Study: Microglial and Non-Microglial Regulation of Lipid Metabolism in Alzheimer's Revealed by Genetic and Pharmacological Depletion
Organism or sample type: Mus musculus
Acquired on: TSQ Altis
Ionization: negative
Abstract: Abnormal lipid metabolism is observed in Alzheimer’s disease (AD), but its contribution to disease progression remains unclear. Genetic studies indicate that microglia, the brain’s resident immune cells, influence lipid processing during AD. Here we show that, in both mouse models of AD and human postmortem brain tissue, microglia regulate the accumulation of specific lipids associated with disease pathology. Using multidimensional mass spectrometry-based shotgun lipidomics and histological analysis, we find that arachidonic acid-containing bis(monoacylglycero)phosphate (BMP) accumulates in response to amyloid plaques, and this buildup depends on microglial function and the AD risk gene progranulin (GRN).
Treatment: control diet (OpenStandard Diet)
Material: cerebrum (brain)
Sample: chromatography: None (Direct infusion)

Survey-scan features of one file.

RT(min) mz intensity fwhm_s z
0.09 801.9 1.2e4 3 -
0.09 868.6 1.1e4 4 -
0.09 934.4 1.1e4 7 -
0.09 981.6 9.6e3 3 -
0.09 976.3 6.8e3 4 -
0.11 744.4 2.0e4 4 -
0.11 694.8 1.7e4 2 -
0.11 910.8 1.4e4 7 -
0.11 727.7 1.4e4 9 -
0.11 628.9 1.1e4 6 -
0.11 803.9 1.0e4 10 -
0.11 714.2 1.0e4 5 -
0.11 853.3 8.3e3 5 -
0.12 950.1 1.9e4 4 -
0.12 764.0 1.8e4 6 -
0.12 917.1 1.7e4 9 -
0.12 693.2 1.7e4 6 -
0.12 745.2 1.7e4 4 -
0.12 780.3 1.7e4 8 -
0.12 847.7 1.6e4 6 -
0.12 928.6 1.5e4 5 -
0.12 666.8 1.3e4 5 -
0.12 758.9 1.3e4 9 -
0.12 998.2 1.3e4 6 -
0.12 630.2 1.0e4 7 -
0.12 661.1 9.1e3 6 -
0.12 977.3 8.5e3 5 -
0.13 750.5 2.9e4 8 -
0.13 825.1 2.5e4 3 -
0.13 921.3 2.1e4 5 -
0.13 958.8 1.8e4 8 -
0.13 984.6 1.7e4 6 -
0.13 731.6 1.5e4 9 -
0.13 972.6 1.5e4 6 -
0.13 735.3 1.4e4 4 -
0.13 664.9 1.3e4 6 -
0.13 930.9 1.2e4 7 -
0.13 653.7 9.0e3 5 -
0.15 710.4 2.4e4 7 -
0.15 859.0 2.3e4 6 -
0.15 833.9 2.0e4 6 -
0.15 760.6 1.8e4 5 -
0.15 943.4 1.7e4 8 -
0.15 890.5 1.6e4 4 -
0.15 935.8 1.6e4 6 -
0.15 915.4 1.5e4 6 -
0.15 874.6 1.5e4 8 -
0.15 800.6 1.5e4 8 -
0.15 742.9 1.5e4 4 -
0.15 627.4 1.4e4 4 -
0.15 913.1 1.4e4 6 -
0.15 931.8 1.3e4 5 -
0.15 777.3 1.3e4 6 -
0.15 702.1 1.2e4 6 -
0.15 941.1 1.2e4 7 -
0.15 670.9 1.2e4 7 -
0.16 869.0 2.0e4 7 -
0.16 969.5 1.8e4 6 -
0.16 996.2 1.6e4 8 -
0.16 994.9 1.0e4 2 -
0.16 654.9 8.1e3 6 -
0.17 770.9 2.5e4 10 -
0.17 851.4 1.8e4 7 -
0.17 839.5 1.7e4 6 -
0.17 723.5 1.5e4 5 -
0.17 917.8 1.3e4 5 -
0.17 606.2 1.3e4 4 -
0.17 615.5 1.0e4 6 -
0.17 650.2 8.1e3 9 -
0.17 604.4 8.1e3 7 -
0.19 847.4 2.0e4 4 -
0.19 927.1 1.6e4 2 -
0.19 876.7 1.5e4 10 -
0.19 942.8 1.3e4 6 -
0.19 713.2 1.1e4 2 -
0.19 851.9 1.0e4 2 -
0.19 990.6 1.0e4 10 -
0.19 683.3 1.0e4 5 -
0.19 955.7 9.5e3 11 -
0.19 711.0 9.0e3 5 -
0.19 627.9 8.2e3 10 -
0.20 896.8 2.2e4 3 -
0.20 892.6 2.0e4 7 -
0.20 855.4 1.9e4 5 -
0.20 985.7 1.7e4 11 -
0.20 967.7 1.4e4 2 -
0.20 854.2 1.3e4 9 -
0.20 761.2 1.3e4 3 -
0.20 757.6 1.2e4 13 -
0.20 813.3 1.2e4 8 -
0.21 684.7 3.6e4 5 -
0.21 857.4 3.1e4 8 -
0.21 882.3 2.4e4 10 -
0.21 745.1 2.1e4 3 -
0.21 754.6 1.9e4 7 -
0.21 951.9 1.8e4 11 -
0.21 785.5 1.5e4 2 -
0.21 715.5 1.5e4 5 -
0.21 703.9 1.5e4 3 -
0.21 740.7 1.4e4 5 -
0.21 872.2 1.4e4 12 -
0.21 932.5 1.2e4 4 -
0.21 698.3 8.7e3 3 -
0.21 671.2 7.9e3 6 -
0.23 792.5 2.8e4 5 -
0.23 811.3 2.4e4 8 -
0.23 900.6 2.2e4 10 -
0.23 734.8 1.4e4 4 -
0.23 733.5 1.3e4 5 -
0.23 783.3 1.3e4 6 -
0.23 831.4 1.2e4 6 -
0.23 691.1 1.1e4 14 -
0.23 649.0 1.1e4 8 -
0.23 628.4 1.1e4 4 -
0.23 666.2 1.1e4 6 -
0.24 844.7 4.4e4 12 -
0.24 956.3 1.3e4 7 -
0.24 999.5 1.1e4 7 -
0.24 871.1 1.1e4 14 -
0.25 880.2 3.3e4 4 -
0.25 960.6 1.8e4 15 -
0.25 963.9 1.5e4 10 -
0.25 852.7 1.2e4 12 -
0.25 979.3 1.0e4 6 -
0.25 643.9 4.9e3 5 -
0.27 915.4 2.7e4 6 -
0.27 934.8 2.6e4 8 -
0.27 932.7 2.2e4 5 -
0.27 781.7 2.1e4 7 -
0.27 970.4 2.0e4 4 -
0.27 756.4 1.8e4 5 -
0.27 617.3 1.8e4 6 -
0.27 699.3 1.6e4 5 -
0.27 603.1 1.6e4 3 -
0.27 632.2 1.3e4 8 -
0.27 673.7 1.2e4 14 -
0.27 600.9 1.1e4 8 -
0.28 816.6 4.5e4 8 -
0.28 725.5 4.2e4 6 -
0.28 710.6 2.8e4 13 -
0.28 954.6 2.4e4 3 -
0.28 920.3 2.2e4 5 -
0.28 899.1 2.2e4 8 -
0.28 931.1 2.1e4 4 -
0.28 976.6 2.0e4 14 -
0.28 703.4 1.8e4 36 -
0.28 675.6 1.4e4 4 -
0.28 918.1 1.3e4 6 -
0.28 677.6 1.0e4 6 -
0.29 826.6 5.2e4 3 -
0.29 846.4 3.1e4 15 -
0.29 812.8 2.8e4 6 -
0.29 899.5 2.6e4 34 -
0.29 649.4 2.0e4 13 -
0.29 717.4 1.8e4 14 -
0.29 963.2 1.7e4 7 -
0.29 896.5 1.6e4 10 -
0.29 995.0 1.5e4 5 -
0.29 652.3 1.4e4 5 -
0.29 728.2 1.3e4 6 -
0.31 861.5 5.3e4 11 -
0.31 634.4 3.2e4 5 -
0.31 943.3 2.9e4 3 -
0.31 944.8 2.8e4 3 -
0.31 621.3 2.4e4 10 -
0.31 874.6 2.1e4 36 -
0.31 973.8 1.8e4 9 -
0.31 994.4 1.7e4 13 -
0.31 716.2 1.7e4 10 -
0.31 993.0 1.5e4 8 -
0.31 615.4 1.3e4 5 -
0.31 935.8 1.2e4 7 -
0.31 692.3 1.1e4 5 -
0.31 977.0 7.9e3 8 -
0.32 724.5 5.4e4 5 -
0.32 804.5 4.2e4 33 -
0.32 718.5 3.3e4 31 -
0.32 952.8 2.3e4 6 -
0.32 959.8 1.9e4 6 -
0.32 970.8 1.6e4 8 -
0.32 743.9 1.1e4 5 -
0.33 832.6 5.3e4 31 -
0.33 863.2 4.7e4 6 -
0.33 895.1 3.0e4 5 1
0.33 866.6 2.9e4 35 -
0.33 948.6 2.7e4 33 -
0.33 603.5 2.4e4 4 -
0.33 704.5 2.3e4 4 -
0.33 968.3 2.3e4 9 -
0.33 972.4 2.2e4 13 -
0.33 928.6 2.2e4 31 1
0.33 629.1 2.0e4 3 -
0.33 977.5 1.8e4 10 -
0.33 681.3 1.6e4 8 -
0.33 947.9 1.5e4 29 -
0.35 702.6 3.5e4 12 -
0.35 916.5 3.4e4 9 -
0.35 610.6 3.2e4 4 -
0.35 609.4 2.9e4 5 -
0.35 826.3 2.9e4 7 -
